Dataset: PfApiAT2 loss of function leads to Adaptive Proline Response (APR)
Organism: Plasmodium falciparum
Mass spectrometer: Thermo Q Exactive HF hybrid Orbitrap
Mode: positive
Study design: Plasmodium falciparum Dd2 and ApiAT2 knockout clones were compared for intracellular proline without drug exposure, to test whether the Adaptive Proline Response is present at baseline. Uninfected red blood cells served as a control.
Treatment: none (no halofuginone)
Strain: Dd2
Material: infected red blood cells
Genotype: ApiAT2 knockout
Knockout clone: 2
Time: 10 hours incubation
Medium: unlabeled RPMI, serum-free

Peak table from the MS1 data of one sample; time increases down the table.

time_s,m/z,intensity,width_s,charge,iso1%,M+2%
104,546.437,3.2e5,6,1,44,-
104,431.351,3.1e5,3,1,35,-
104,345.256,2.8e5,3,-,-,-
104,458.399,2.7e5,5,1,33,-
104,337.143,2.6e5,3,-,-,-
104,475.297,5.9e5,3,-,-,-
105,279.159,2.3e6,4,1,16,-
105,484.254,6.6e5,3,1,25,-
105,116.053,4.1e5,4,-,-,-
105,311.294,3.7e5,4,-,-,-
105,476.300,3.1e5,3,-,-,-
105,431.242,3.0e5,3,-,-,-
105,251.046,3.0e5,3,-,-,-
105,369.124,2.9e5,3,-,-,-
105,199.169,2.9e5,4,-,-,-
105,297.278,2.7e5,3,-,-,-
105,163.075,2.9e6,3,1,9,-
105,205.086,1.2e6,3,1,13,-
105,299.258,8.4e5,5,-,-,-
105,343.153,5.7e5,3,1,24,-
105,283.263,4.6e5,4,-,-,-
105,321.166,2.6e5,2,-,-,-
105,171.138,2.6e5,4,-,-,-
106,297.242,4.1e5,4,-,-,-
106,554.462,2.8e5,2,-,-,-
106,325.237,2.6e6,3,1,21,-
106,307.226,2.1e6,3,1,25,-
106,157.122,1.8e6,3,1,9,-
106,269.247,6.2e5,3,1,25,-
106,295.226,5.9e5,5,1,23,-
106,330.263,4.8e5,3,-,-,-
106,255.231,4.5e5,3,-,-,-
106,289.216,3.3e5,3,-,-,-
106,281.247,3.1e5,4,-,-,-
106,271.226,2.7e5,3,-,-,-
106,225.148,7.4e5,3,1,16,-
106,467.373,7.3e5,4,1,33,-
106,149.059,5.5e5,3,-,-,-
106,518.405,5.0e5,5,-,-,-
106,279.231,4.3e5,5,-,-,-
106,358.200,4.0e5,3,-,-,-
106,347.218,4.0e5,2,-,-,-
106,500.394,3.5e5,7,-,-,-
106,241.216,3.1e5,4,-,-,-
106,528.426,8.8e5,7,1,38,-
106,553.390,8.6e5,2,1,26,-
106,229.143,6.3e5,6,1,16,-
106,493.388,4.1e5,5,1,33,-
106,488.394,3.8e5,7,1,41,-
106,544.421,3.1e5,6,-,-,-
106,495.405,2.7e5,6,-,-,-
106,523.360,2.6e5,6,-,-,-
107,531.407,3.3e6,4,1,35,-
107,502.410,1.4e6,7,1,35,-
107,400.247,3.8e5,7,-,-,-
107,596.321,3.4e5,4,-,-,-
107,562.337,3.1e5,3,-,-,-
107,533.383,2.6e5,4,-,-,-
107,507.365,5.3e5,3,-,-,-
108,337.273,3.1e6,4,1,22,5
108,641.590,2.8e6,4,-,-,-
108,429.372,1.7e6,9,1,40,-
108,431.094,1.6e6,2,1,24,-
108,584.524,1.4e6,3,1,32,-
108,604.537,1.4e6,3,-,-,-
108,608.525,1.3e6,4,1,32,-
108,595.529,1.3e6,3,-,-,-
108,575.503,1.2e6,3,-,-,-
108,621.544,1.0e6,3,1,41,-
108,285.242,7.5e5,4,-,-,-
108,598.540,6.6e5,4,1,42,-
108,327.289,6.3e5,3,1,25,-
108,594.160,6.1e5,2,-,-,-
108,70.951,5.6e5,4,-,-,-
108,516.426,3.6e5,8,-,-,-
108,512.415,3.0e5,3,-,-,-
108,563.503,2.8e5,3,-,-,-
108,229.195,2.7e5,3,-,-,-
108,70.727,2.7e5,2,-,-,-
108,514.410,2.7e5,7,-,-,-
108,367.335,3.0e6,3,1,30,-
108,133.065,1.1e6,6,-,-,-
108,265.003,1.0e6,3,-,-,-
108,311.258,8.2e5,3,-,-,-
108,664.586,8.0e5,5,1,43,-
108,626.570,7.6e5,4,1,50,-
108,624.555,6.0e5,5,1,34,-
108,81.070,4.2e5,2,-,-,-
108,474.379,3.8e5,6,-,-,-
108,403.311,3.7e5,2,-,-,-
108,215.179,2.6e5,3,-,-,-
108,217.195,3.7e5,2,-,-,-
108,95.085,3.3e5,4,-,-,-
108,599.503,3.2e5,4,-,-,-
108,189.127,3.1e5,6,-,-,-
108,502.243,2.6e5,4,-,-,-
108,617.511,3.6e6,4,1,36,-
108,603.534,3.2e6,3,-,-,-
108,250.987,2.6e6,3,-,-,-
108,643.527,2.4e6,5,1,51,-
